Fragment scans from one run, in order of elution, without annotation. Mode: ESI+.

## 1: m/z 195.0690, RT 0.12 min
Dominant [25-100%]: 110.0437; 138.0416
Intermediate [5-25%]: 70.0315; 72.9038; 83.0290; 123.0165; 132.9334; 139.0446; 150.9465; 154.0508; 195.0686
Minor [0-5%]: 69.0113; 98.0306; 109.0121; 124.0863; 142.9301

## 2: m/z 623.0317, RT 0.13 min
Dominant [25-100%]: 477.9849; 540.0036; 558.0148; 623.0314
Intermediate [5-25%]: 289.9312; 331.9435; 351.9519; 393.9630; 413.9701; 415.9662; 455.9828; 457.9789; 475.9892; 541.0062
Minor [0-5%]: 125.9656; 269.9236; 274.9192; 287.9352; 290.9155; 291.9267; 311.9345; 329.9491; 333.9402; 349.9555; 353.9468; 373.9566; 395.9589; 478.9832

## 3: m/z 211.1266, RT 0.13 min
Dominant [25-100%]: 70.0313; 98.0311; 138.1032; 154.0511; 183.1300; 211.1268
Intermediate [5-25%]: 72.0107; 72.9062; 86.0660; 110.0316; 114.0647; 127.0593; 132.9312; 137.0479; 150.9448; 153.0421; 155.0580; 155.1313; 166.1005; 194.0968; 209.1083
Minor [0-5%]: 72.0454; 84.0486; 96.0511; 142.9289

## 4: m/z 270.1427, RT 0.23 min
Dominant [25-100%]: 211.0905
Intermediate [5-25%]: 98.0309; 120.0544; 141.0420; 165.0810; 183.0933; 210.1062; 212.0936; 270.1432
Minor [0-5%]: 86.0291

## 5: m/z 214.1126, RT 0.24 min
Dominant [25-100%]: 98.0309; 127.0614; 155.0589
Intermediate [5-25%]: 85.0085; 113.0073; 125.0450
Minor [0-5%]: 70.0323; 104.0787; 109.0482; 128.0638; 156.0620; 214.1134

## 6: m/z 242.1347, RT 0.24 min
Dominant [25-100%]: 141.0419; 170.0477; 225.1068
Intermediate [5-25%]: 84.0496; 86.0293; 112.0485; 134.0714; 155.0582; 169.0399; 179.0965; 185.0726; 197.1101; 226.1101; 242.1347
Minor [0-5%]: 114.0279; 118.9926; 142.0461; 151.0999; 157.0746; 171.0504; 240.1091

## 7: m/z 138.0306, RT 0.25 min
Dominant [25-100%]: 92.0197; 93.0268; 94.0353; 110.0325; 119.0085; 138.0304
Intermediate [5-25%]: 78.0022; 79.0094; 91.0248; 91.9967; 96.0139; 107.0453; 110.0084; 111.0388; 120.0539; 121.0382; 123.0427; 136.0370
Minor [0-5%]: 65.0034; 84.0477; 94.0114; 95.0385; 106.0366; 108.0171; 109.0229; 120.0138; 124.0130; 125.0213; 136.0156

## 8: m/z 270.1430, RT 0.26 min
Dominant [25-100%]: 211.0905
Intermediate [5-25%]: 98.0308; 110.0437; 120.0546; 141.0420; 165.0808; 183.0932; 210.1062; 212.0937; 270.1429
Minor [0-5%]: 86.0292

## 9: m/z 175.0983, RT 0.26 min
Dominant [25-100%]: 70.0317
Intermediate [5-25%]: 71.0159; 84.0498; 116.0438; 130.0716
Minor [0-5%]: 72.0473

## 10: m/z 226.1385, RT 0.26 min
Dominant [25-100%]: 98.0311; 125.0454; 141.0786; 154.0514; 169.0762; 209.1113
Intermediate [5-25%]: 70.0318; 84.0499; 99.0267; 112.0487; 153.0432; 181.1134; 210.1151; 226.1367
Minor [0-5%]: 96.0511; 123.0655; 124.0494; 126.0497; 136.0881; 142.0804; 224.1120

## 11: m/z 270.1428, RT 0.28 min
Dominant [25-100%]: 141.0420; 211.0902
Intermediate [5-25%]: 86.0294; 98.0309; 110.0438; 120.0545; 165.0806; 183.0930; 210.1058; 212.0934; 270.1427

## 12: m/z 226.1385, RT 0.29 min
Dominant [25-100%]: 125.0453; 141.0782; 154.0510; 169.0758; 209.1107
Intermediate [5-25%]: 70.0317; 84.0498; 98.0305; 99.0264; 112.0486; 126.0500; 136.0874; 153.0430; 181.1136; 226.1371
Minor [0-5%]: 155.0551; 210.1137

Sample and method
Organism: Paenibacillus
MS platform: impact HD
This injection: time: 48 h; medium: Nutrient Broth; treatment: coffee extract; material: bacterial culture extract
Study: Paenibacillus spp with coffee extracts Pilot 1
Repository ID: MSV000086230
